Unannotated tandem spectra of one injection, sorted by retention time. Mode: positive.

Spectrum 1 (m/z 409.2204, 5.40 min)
intense [50-100%]: 409.2201; 407.2487. moderate [10-50%]: 169.0953; 290.1662; 209.0821; 128.1135; 232.1419; 181.1562; 197.0456; 266.2150; 95.0449; 206.2613; 336.0872; 353.1812; 295.1267; 137.1313; 176.1156; 407.3310; 343.0811; 345.8625; 225.1452; 298.1775.

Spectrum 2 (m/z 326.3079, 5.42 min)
intense [50-100%]: 326.3091; 308.3012; 324.2586; 266.2071. moderate [10-50%]: 278.1430; 286.2907; 282.1785; 268.2615; 118.0730; 153.0852; 93.0638; 176.0786; 273.1865; 109.1022; 268.2224; 265.1801; 267.2148; 238.0189; 251.1969; 283.1901; 262.2649; 324.1798.

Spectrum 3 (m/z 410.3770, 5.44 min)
intense [50-100%]: 410.3727. moderate [10-50%]: 275.1968; 408.2410; 318.1487; 401.2541; 260.9870; 122.1034; 242.9354; 316.2417; 358.3127; 376.3250; 111.0756; 378.2401; 224.1967; 254.2438; 320.1041; 393.3401; 126.0852; 377.3620; 149.1341; 335.2195; 399.2832.

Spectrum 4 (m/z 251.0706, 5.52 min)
intense [50-100%]: 249.1411; 249.0625; 219.0618; 217.1982. moderate [10-50%]: 223.0624; 204.0888; 104.1292; 119.0893; 233.0796; 107.0166; 120.0905; 177.1337; 193.1148; 249.1851; 207.0450.

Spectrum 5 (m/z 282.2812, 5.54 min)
intense [50-100%]: 282.2801. moderate [10-50%]: 214.8697; 153.1466; 219.2061; 138.1326; 257.0500; 257.2479; 252.2702; 264.3023; 265.2646; 266.2927; 253.2670; 264.2667; 280.2044; 163.1493; 243.2299; 135.1156; 215.1382; 167.1031; 171.0990; 178.9981; 255.9631.

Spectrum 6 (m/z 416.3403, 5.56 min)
intense [50-100%]: 416.3430. moderate [10-50%]: 147.0776; 243.2144; 365.1673; 149.0586; 333.1743; 397.2570; 381.3308; 273.1599; 311.1408; 397.1578; 285.0055; 167.1391; 289.1092; 371.2279; 401.2297; 143.0839; 380.2861; 97.0951; 225.1062; 327.1208; 362.0516.

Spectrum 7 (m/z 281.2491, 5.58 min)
intense [50-100%]: 147.1170; 203.1913; 252.2860; 263.2098; 121.0608; 171.0985; 265.1409; 107.0454; 247.2410; 238.2521; 141.0863; 245.0459; 175.1447; 279.2291. moderate [10-50%]: 156.1114; 265.2187; 262.2484. faint [0-10%]: 258.9265.

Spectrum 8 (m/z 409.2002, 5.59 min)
intense [50-100%]: 409.2007. moderate [10-50%]: 399.7361; 333.3414; 391.7387; 224.0623; 287.9192; 315.6788; 356.1606; 364.6920; 350.3030; 129.0680; 213.0967; 293.2042. faint [0-10%]: 347.1996; 154.9349; 209.1552; 398.2850; 393.3396; 139.9845; 192.1259; 130.0625; 407.1955.

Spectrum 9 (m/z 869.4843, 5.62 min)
intense [50-100%]: 521.3473; 211.0968; 411.2297; 309.2095; 312.1281; 535.3177; 540.2098; 856.4505; 351.1641; 420.2953; 507.5525; 276.1284; 619.1954; 149.0611; 572.3940; 867.1423; 278.1594; 275.1173; 598.3463; 547.3243; 197.1184; 499.2693.

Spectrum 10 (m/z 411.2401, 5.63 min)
intense [50-100%]: 411.2356. moderate [10-50%]: 138.0204. faint [0-10%]: 393.2628; 409.2094; 125.0990; 330.6902; 409.2611; 233.0095; 168.0562; 350.3101; 349.3200; 130.1033; 140.8759; 209.1463; 277.2138; 355.2519; 377.2799; 386.9552; 394.3306; 148.0832; 149.1071; 365.4408.

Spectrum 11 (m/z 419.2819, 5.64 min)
intense [50-100%]: 419.2791. moderate [10-50%]: 412.7683; 135.0854; 362.1913; 369.6608; 209.0398; 291.0172; 124.1237; 154.0887; 337.1135; 222.9700; 417.7567; 336.6961; 377.1987; 350.1574; 417.2653; 355.0343; 359.2543; 223.9846; 401.3130; 327.0917; 303.1809.

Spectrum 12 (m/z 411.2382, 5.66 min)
intense [50-100%]: 411.2341. moderate [10-50%]: 253.1271; 127.1418; 391.2497; 395.7662; 384.6992; 353.1727; 403.6924; 279.2359; 403.2086; 109.0582; 127.1059; 170.1186; 313.7822; 257.0432; 402.2182; 210.1115; 267.0332; 309.1319; 409.2255; 281.2743; 350.9098.

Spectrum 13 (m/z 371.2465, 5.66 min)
intense [50-100%]: 371.2423; 268.2606; 268.2647; 311.1269; 369.2832; 255.2306. moderate [10-50%]: 140.1138; 369.2014; 157.1199; 299.1535; 262.9834; 269.2754; 265.1275; 354.3406; 351.7193; 156.0365; 184.0765; 315.1162; 359.0692; 227.1378; 369.1173; 313.2325.

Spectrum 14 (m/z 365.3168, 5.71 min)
intense [50-100%]: 363.2043; 321.2086; 199.1688; 319.0330; 209.1236; 283.1361; 362.2487; 331.1722; 108.0755; 235.1352; 313.1346; 121.0981; 101.8830; 127.1129; 164.1423; 304.1837; 363.6858; 275.1141; 354.7199; 307.1273; 177.0173; 209.0833.

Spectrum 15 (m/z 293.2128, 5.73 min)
intense [50-100%]: 293.2105. moderate [10-50%]: 160.1290; 151.1114; 166.0603; 230.1962; 247.2131; 179.1477; 145.1011; 154.9227; 255.1648; 260.2061; 273.1437; 251.0770; 291.1842; 165.1179; 171.0445; 253.1975; 283.2479; 252.0461; 142.9912; 227.0935; 255.2347.

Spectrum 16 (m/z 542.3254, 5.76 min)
intense [50-100%]: 542.3174. moderate [10-50%]: 498.4872; 143.1078; 305.0973; 352.2317; 243.0872; 202.0724; 411.8395; 416.1968; 257.9572; 259.2342; 174.1349; 504.2670; 414.3110; 227.1213; 261.2151; 313.1910; 91.0537; 513.3442; 540.3349; 329.2555; 488.2711.

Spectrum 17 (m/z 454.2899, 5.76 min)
intense [50-100%]: 454.2878; 255.2317. moderate [10-50%]: 244.0874; 350.3033; 375.1998; 356.1570; 256.2340; 301.1506; 387.2887; 452.3336; 173.0781; 315.2336; 212.1682; 250.1412; 140.0435; 409.3392; 436.2506; 374.3437; 421.3121; 215.1120; 394.1850; 451.2233.

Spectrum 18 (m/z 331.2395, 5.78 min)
intense [50-100%]: 271.2026. moderate [10-50%]: 272.2094; 329.0674; 287.1468; 271.2357; 237.2271; 219.2090; 261.8586; 105.0716. faint [0-10%]: 157.0727; 311.2109; 125.0947; 302.6823; 331.2381; 224.9778; 251.0988; 273.2289; 147.1113; 295.2461; 205.1934; 251.1934; 253.0959.

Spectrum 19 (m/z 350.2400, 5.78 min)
intense [50-100%]: 350.2435; 272.1312; 323.0873; 259.0418; 140.0375; 123.0816; 197.0314; 348.2572; 294.1425. moderate [10-50%]: 289.1768; 211.0967; 315.1379; 218.1760; 227.0572; 235.1381; 293.2080; 245.0802; 347.2032; 137.9410; 138.9151; 164.1243.

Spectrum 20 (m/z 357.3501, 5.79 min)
intense [50-100%]: 357.3479; 282.2835. moderate [10-50%]: 283.2844; 291.3636; 245.2260; 130.9971. faint [0-10%]: 107.0866; 326.3042; 217.1864; 292.2375; 301.1262; 249.1850; 327.2972; 176.1180; 177.0913; 200.9957; 355.2372; 254.7545; 265.9939; 277.0782; 320.3066; 338.3527.

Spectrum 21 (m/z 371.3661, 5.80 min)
intense [50-100%]: 282.2821; 371.3617. moderate [10-50%]: 283.2857; 369.2575; 353.2034; 268.9038; 111.1027; 193.1564; 284.2904; 361.1926. faint [0-10%]: 323.3129; 111.0251; 324.3157; 123.8978; 285.1702; 276.1548; 293.2082; 335.1973; 227.1923; 277.2241; 369.3552; 268.2608.

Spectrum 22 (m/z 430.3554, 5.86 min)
intense [50-100%]: 430.3589. moderate [10-50%]: 413.2959; 217.9496; 209.0514; 373.1896; 415.2467; 157.1051; 345.6843; 427.3955; 127.0769; 223.1128; 370.2083; 95.0486; 121.1067; 165.0894; 251.2027; 189.0704; 327.2970; 385.2112; 254.2020; 295.2356; 371.1700.

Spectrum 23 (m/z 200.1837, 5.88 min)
intense [50-100%]: 200.1814. moderate [10-50%]: 142.1221; 136.0983; 182.0975; 86.0941; 198.1252; 163.1478; 121.0973; 164.1473; 181.1534; 183.9688. faint [0-10%]: 198.1841; 170.0826; 82.9579; 126.9547.

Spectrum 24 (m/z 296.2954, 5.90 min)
intense [50-100%]: 296.2956. moderate [10-50%]: 131.0861; 294.1942; 199.0060; 161.1347; 95.0895; 160.1358; 197.1182; 294.2281; 142.1262; 291.1060; 112.0404; 217.9469; 277.2545; 257.2513; 172.8216; 219.2122; 165.1281; 171.9045; 239.0978; 255.2188; 235.2054.

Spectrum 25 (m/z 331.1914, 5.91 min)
intense [50-100%]: 331.1882. moderate [10-50%]: 329.1870. faint [0-10%]: 313.1857; 286.1595; 285.1705; 260.1677; 329.0860; 268.2648; 165.1614; 240.2411; 329.1582; 235.1964; 173.0939; 329.3409; 139.1477; 289.1525; 229.1165; 264.1021; 273.1635; 157.1154; 187.1002; 220.2301.

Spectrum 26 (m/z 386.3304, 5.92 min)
intense [50-100%]: 386.3253. moderate [10-50%]: 282.2758; 269.2477; 255.2342; 337.3217; 324.7140; 325.1865; 343.3024. faint [0-10%]: 327.2617; 108.9837; 356.3000; 375.1615; 201.9848; 330.3690; 171.0966; 249.1634; 283.2581; 283.2921; 380.2128; 225.1423; 325.1517; 251.7650.

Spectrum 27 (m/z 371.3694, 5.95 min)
intense [50-100%]: 311.3157; 336.3279; 282.2769; 253.2128; 326.3054; 369.3523; 283.2829. moderate [10-50%]: 282.3409; 369.1642; 149.1389; 146.1162; 195.8071; 338.3421; 369.1948; 281.2551; 162.1240; 257.1715; 313.1805; 290.2747; 352.3140; 306.3118; 215.1821.

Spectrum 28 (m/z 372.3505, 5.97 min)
intense [50-100%]: 253.2167; 370.3407; 326.3008; 269.1852. moderate [10-50%]: 336.3279; 335.2065; 95.9105; 325.1736; 277.1419; 95.0839; 281.2555; 191.0686; 273.7431; 355.3469; 75.9781; 119.0877; 289.1708; 354.3347; 182.0550; 307.3228; 312.3222; 340.2563.

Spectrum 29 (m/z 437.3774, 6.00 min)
intense [50-100%]: 355.1672; 413.8019; 383.6519; 281.1824; 249.1828; 177.1078; 225.1583; 310.1667; 353.2382; 365.2827; 431.2076; 336.1975; 133.0833; 146.0950; 432.1959; 349.1319; 367.1570; 206.1503; 351.1802; 379.1588; 420.3540; 239.1323.

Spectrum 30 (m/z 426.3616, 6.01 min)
intense [50-100%]: 322.3081; 426.3569; 323.3109; 307.2549. moderate [10-50%]: 424.3080; 333.1675; 318.3156; 418.8038; 255.1458; 303.1574; 324.3327; 360.2442; 382.8992; 210.1093; 95.0818; 376.6819; 115.0367; 387.1793; 424.3469; 310.0434; 165.1844; 177.1101.

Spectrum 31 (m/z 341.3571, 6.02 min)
intense [50-100%]: 341.3541. moderate [10-50%]: 339.2850; 296.2917; 273.7065; 107.0003; 152.9818; 282.2708. faint [0-10%]: 163.0707; 252.9918; 109.0939; 283.1944; 295.2055; 321.2089; 211.1433; 239.1595; 305.1184; 339.2104; 325.2127; 333.2220; 226.1498; 278.2560; 339.1628.

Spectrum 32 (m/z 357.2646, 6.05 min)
intense [50-100%]: 357.2620; 355.1537. moderate [10-50%]: 355.3722; 296.2945; 165.0615; 339.3411; 192.0957; 140.1612; 105.0278; 287.0891; 214.1323; 273.3145; 354.9185; 270.2468; 338.3089; 109.1083; 283.2778; 199.1042; 269.2418; 208.9941; 332.1943; 338.3381.

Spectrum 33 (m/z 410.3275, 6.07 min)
intense [50-100%]: 410.3224. moderate [10-50%]: 318.2690; 244.1931; 177.8815; 280.1878; 132.1050; 223.9164; 375.2999; 241.1702; 201.0889; 267.0533; 393.3081. faint [0-10%]: 275.0975; 299.1713; 275.1965; 290.0236; 308.2863; 250.1694; 367.1477; 186.2027; 256.9193; 373.2323.

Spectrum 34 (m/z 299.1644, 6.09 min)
intense [50-100%]: 299.1633. moderate [10-50%]: 109.0986; 283.2657; 107.0969; 135.1133; 191.1424; 126.9626; 176.0626; 189.1582; 238.2245; 256.0524; 106.0737; 256.1256; 276.2541; 199.0592; 297.2411; 284.2534; 201.1341; 286.9206; 85.8800; 155.1085; 296.3552.

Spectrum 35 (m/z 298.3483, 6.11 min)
intense [50-100%]: 298.3468. moderate [10-50%]: 135.1179. faint [0-10%]: 183.1410; 262.1743; 237.2256; 296.3311; 217.8146; 111.1153; 247.9863; 107.0907; 183.1087; 191.1203; 141.0887; 237.0953; 257.2459; 150.1394; 179.0140; 241.0434; 196.1691; 185.1504; 267.8441; 283.2610.

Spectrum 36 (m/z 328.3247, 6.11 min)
intense [50-100%]: 310.3098. moderate [10-50%]: 311.3128; 326.3402; 139.9751; 310.1971; 326.0418; 293.1092; 221.1848; 224.1844; 280.1544; 289.1586; 148.1052; 326.3150; 263.0903; 280.2977. faint [0-10%]: 98.9730; 254.1165; 230.1990; 249.2510; 213.0531; 135.1202; 215.1469.

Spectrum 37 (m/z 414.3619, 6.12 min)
intense [50-100%]: 295.2621; 368.1474; 412.3507. moderate [10-50%]: 371.1628; 185.1233; 372.3253; 133.0782; 309.7031; 374.1709; 381.7584; 135.0415; 412.8536; 206.9476; 310.1480; 122.1098; 200.9421; 394.4100; 324.3120; 261.0959; 101.0370; 311.3093; 329.2047.

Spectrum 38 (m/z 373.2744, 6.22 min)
intense [50-100%]: 373.2719. moderate [10-50%]: 371.1546; 257.0981; 310.0152; 310.2885; 353.3030; 339.2872; 310.3157; 356.3299; 323.3056; 353.1924; 175.1502; 271.2097; 265.1671; 265.2514; 313.1770; 95.0468; 271.1671; 329.1870. faint [0-10%]: 239.2425; 333.0802; 371.3495.

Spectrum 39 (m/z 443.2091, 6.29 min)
intense [50-100%]: 443.2050. faint [0-10%]: 142.9335; 441.2484; 365.1407; 363.3177; 361.2682; 259.1700; 407.8867; 293.2047; 296.2627; 381.2763; 339.2419; 383.1807; 423.2136; 409.2988; 426.0352; 441.3031; 201.0607; 363.2498; 275.1972; 353.3193; 379.3010.

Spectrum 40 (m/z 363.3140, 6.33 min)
intense [50-100%]: 195.1250; 237.8131; 345.2186; 179.0488; 249.1883; 252.1345; 206.1697; 250.1097; 326.1571. moderate [10-50%]: 328.8006; 258.1458; 133.0841; 158.8940; 361.2381; 230.7399; 347.2443; 353.1736; 291.1603; 95.0837; 321.2444; 361.1515; 86.1052.

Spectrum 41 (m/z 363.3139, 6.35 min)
intense [50-100%]: 195.1314; 235.2085; 244.2771; 189.1583; 361.2002; 250.0782; 327.1318; 177.1076; 258.2486; 343.2321; 323.1913; 190.1559; 326.2253; 264.0566; 349.3057. moderate [10-50%]: 305.2010; 303.2091; 361.1484; 307.1936; 196.2389; 125.0926; 360.9015.

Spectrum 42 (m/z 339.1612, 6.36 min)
intense [50-100%]: 339.1573. moderate [10-50%]: 337.1087; 189.1747; 208.2496; 159.1199; 142.9354; 296.2967; 324.3316; 337.2081; 221.2590; 249.1726; 277.2006; 296.1429; 298.2744; 309.3741. faint [0-10%]: 191.1425; 229.1947; 337.1788; 238.1877; 305.2433; 323.2522; 244.8164.

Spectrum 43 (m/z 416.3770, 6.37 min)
intense [50-100%]: 416.3738. moderate [10-50%]: 297.2784; 414.3563. faint [0-10%]: 351.1484; 333.1414; 298.2861; 392.1812; 369.1721; 414.4056; 414.6556; 142.1381; 178.9983; 254.2025; 190.1341; 398.3094; 242.7400; 283.1709; 288.7306; 369.7075; 98.8960; 252.0999; 313.2053.

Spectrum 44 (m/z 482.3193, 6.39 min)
intense [50-100%]: 482.3166; 283.2621. moderate [10-50%]: 284.2687; 402.3605; 131.0018; 259.7697; 480.4224; 369.1834; 181.1214; 227.1205; 243.1549; 313.2686; 458.1556; 102.0680; 239.0918; 266.9137; 480.7671; 259.1542; 408.6994; 154.0816; 183.8017; 439.3156.

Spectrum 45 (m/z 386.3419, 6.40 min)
intense [50-100%]: 386.3391; 343.3337. moderate [10-50%]: 282.2752; 283.2606; 131.0813; 344.3288; 384.3428; 283.2835; 369.2979; 274.1874; 274.9657; 113.0730; 294.1770; 283.0905; 368.3350; 310.3088; 148.1054; 199.1240; 95.0837; 148.9106; 255.0981; 282.0701.

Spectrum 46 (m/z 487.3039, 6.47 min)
intense [50-100%]: 407.3376; 239.1530; 485.2890; 485.7884. moderate [10-50%]: 177.1180; 401.9161; 147.1212; 406.1967; 484.8516; 102.0680; 257.2523; 338.2470; 431.3389; 183.1143; 236.9547; 458.4369; 101.0551; 238.2247; 224.0745; 313.2687; 367.2816; 405.1906.

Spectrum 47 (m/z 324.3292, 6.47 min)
intense [50-100%]: 324.3272. moderate [10-50%]: 312.7053; 125.0971; 300.3639; 285.2774; 201.1117; 265.2224; 107.0476; 198.1507; 235.2117; 307.0648; 281.2084; 91.0500; 122.0594; 279.1862; 282.2808; 305.2435; 98.9831; 161.0943; 233.0708; 256.1545; 285.1806.

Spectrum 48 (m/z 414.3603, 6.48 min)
intense [50-100%]: 414.3568; 297.2780. moderate [10-50%]: 283.2631; 161.1196; 298.2827; 370.2052; 372.1625; 133.0784; 361.7416; 275.0714; 326.8945; 356.8901; 371.2206; 412.2126; 130.9973; 293.6960; 300.1845; 137.8454; 369.1529; 395.2687. faint [0-10%]: 223.1251; 396.3655.

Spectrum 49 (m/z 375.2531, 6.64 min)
intense [50-100%]: 375.2516. faint [0-10%]: 312.2933; 321.1443; 373.3570; 358.1428; 373.2476; 131.0040; 181.0569; 249.2196; 345.2702; 277.2936; 238.2644; 333.1816; 231.1270; 328.8185; 333.1198; 367.1972; 373.2215; 267.0760; 301.3439; 145.0595; 373.2755.

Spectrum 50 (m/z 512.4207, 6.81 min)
intense [50-100%]: 451.3669; 301.2681; 355.2112; 327.2039; 495.3970; 221.0311; 243.1494; 124.0818; 147.1115; 155.0986; 359.1984; 471.2235. moderate [10-50%]: 496.3975; 195.1253; 249.1727; 296.1738; 167.0415; 269.2238; 440.2378; 512.4155; 141.1621; 437.3446.

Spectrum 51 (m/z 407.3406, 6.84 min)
intense [50-100%]: 169.1988; 126.0516; 99.1375; 111.0776; 177.1073; 227.0874; 183.1438; 167.1418; 203.0779; 405.3465; 405.2704; 239.1460; 228.0542; 301.2750; 213.2227; 215.1967; 257.2481; 227.1984; 297.2502. moderate [10-50%]: 341.2181; 393.2649; 319.2925.

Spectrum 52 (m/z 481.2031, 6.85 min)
intense [50-100%]: 481.1986. faint [0-10%]: 478.3118; 349.3578; 397.1364; 477.4562; 391.3649; 124.0774; 336.2039; 233.1558; 293.1776; 130.1194; 399.3074; 479.3517; 344.1140; 463.3365; 205.0482; 335.9594; 119.0829; 158.8940; 331.1687; 374.1790; 416.1523.

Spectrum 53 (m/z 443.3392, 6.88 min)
intense [50-100%]: 443.3336. moderate [10-50%]: 423.3287; 441.3120; 188.1060; 118.0471; 333.2765; 437.2491; 106.0738; 441.7510; 411.2705; 157.0954; 354.7015; 430.7852; 383.1874. faint [0-10%]: 385.1847; 423.3574; 440.3300; 440.7602; 271.2000; 310.2676; 338.3496; 330.7453.

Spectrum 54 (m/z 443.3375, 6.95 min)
intense [50-100%]: 443.3351. faint [0-10%]: 441.2788; 383.3040; 325.3115; 349.1122; 409.7782; 355.1999; 158.0171; 188.1305; 201.1511; 297.2536; 162.1189; 288.2234; 323.3094; 360.0853; 425.3413; 427.2974; 438.4273; 441.7565; 351.8881; 379.9293; 219.1738.

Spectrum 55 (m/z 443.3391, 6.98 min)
intense [50-100%]: 443.3343. faint [0-10%]: 147.1138; 201.0833; 271.1670; 315.1911; 109.0979; 309.2900; 363.9666; 257.2161; 243.1089; 217.7588; 232.1266; 379.1847; 125.0947; 303.1951; 166.0910; 255.2314; 377.2572; 428.3016; 133.0851; 441.7213; 435.3987.

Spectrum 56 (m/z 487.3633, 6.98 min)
intense [50-100%]: 487.3585. moderate [10-50%]: 485.2841; 181.1320; 195.0335; 425.1812. faint [0-10%]: 438.7898; 344.6788; 422.2152; 236.1586; 445.3049; 144.0927; 179.0913; 365.2168; 453.2905; 454.2911; 287.1599; 352.6949; 444.2388; 397.1976; 105.0655; 112.0804; 193.1066.

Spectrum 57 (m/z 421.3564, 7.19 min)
intense [50-100%]: 419.3044; 239.1502; 221.1536; 305.7511; 379.1692; 148.8449; 129.0636; 239.1254; 361.2304; 135.0855; 382.2058; 419.2679; 229.1615; 364.2096. moderate [10-50%]: 297.8956; 419.2270; 207.1424; 107.0516; 133.0874; 332.1508; 383.3623; 151.1018.

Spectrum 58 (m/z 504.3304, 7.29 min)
intense [50-100%]: 504.3242. moderate [10-50%]: 501.3805; 465.3424; 212.1317; 344.7154; 301.2296; 406.2483; 351.0220; 333.1159; 274.1506; 451.8970; 279.8079; 210.1203; 225.1089; 226.9521; 502.3639. faint [0-10%]: 469.3319; 175.0340; 124.0461; 484.3292; 493.2878; 501.3319.

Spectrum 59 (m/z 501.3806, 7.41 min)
intense [50-100%]: 501.3757. moderate [10-50%]: 499.3727; 498.3580; 177.1178; 481.3515. faint [0-10%]: 498.4869; 175.1132; 226.9464; 417.1269; 393.2962; 227.1293; 414.3067; 221.1316; 355.2809; 441.2278; 486.3202; 466.4008; 346.1954; 200.7814; 470.3937; 247.1159; 314.7389.

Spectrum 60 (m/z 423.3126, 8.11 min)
intense [50-100%]: 423.3100. moderate [10-50%]: 353.2486. faint [0-10%]: 383.3315; 421.1571; 127.1108; 385.2345; 133.0853; 269.2240; 191.1784; 384.2711; 266.7121; 233.1923; 421.3510; 225.0318; 337.2046; 171.1200; 421.2900; 421.1979; 211.2011; 420.3243; 300.7779; 340.2668.

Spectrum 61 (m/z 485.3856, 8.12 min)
intense [50-100%]: 485.3810. moderate [10-50%]: 483.3741; 445.8052; 483.5859. faint [0-10%]: 289.1756; 483.4534; 423.3286; 350.3407; 465.3875; 197.1406; 441.3369; 446.2759; 163.0986; 440.9231; 427.3058; 400.2659; 483.2308; 318.1238; 435.1832; 365.3122; 380.8961; 381.3001.

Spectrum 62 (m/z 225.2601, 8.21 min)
intense [50-100%]: 139.1452; 200.9794; 216.1524; 167.1443; 182.0788; 185.1071. moderate [10-50%]: 207.0594; 130.9448.

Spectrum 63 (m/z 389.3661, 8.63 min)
intense [50-100%]: 149.0209. moderate [10-50%]: 141.1678; 255.2703; 197.2232; 117.0866; 313.3086; 125.1291; 168.0382; 193.1397; 128.1539; 85.0061; 126.9693; 314.3365; 387.2531; 113.1288; 141.0887; 167.0323; 127.1488; 153.1564; 387.1904; 152.8536; 185.1828.

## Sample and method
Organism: Homo sapiens
MS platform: maXis
Method: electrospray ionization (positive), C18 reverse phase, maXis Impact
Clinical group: healthy
Material: skin swab
Extract: ethanol-water (1:1)
Dataset: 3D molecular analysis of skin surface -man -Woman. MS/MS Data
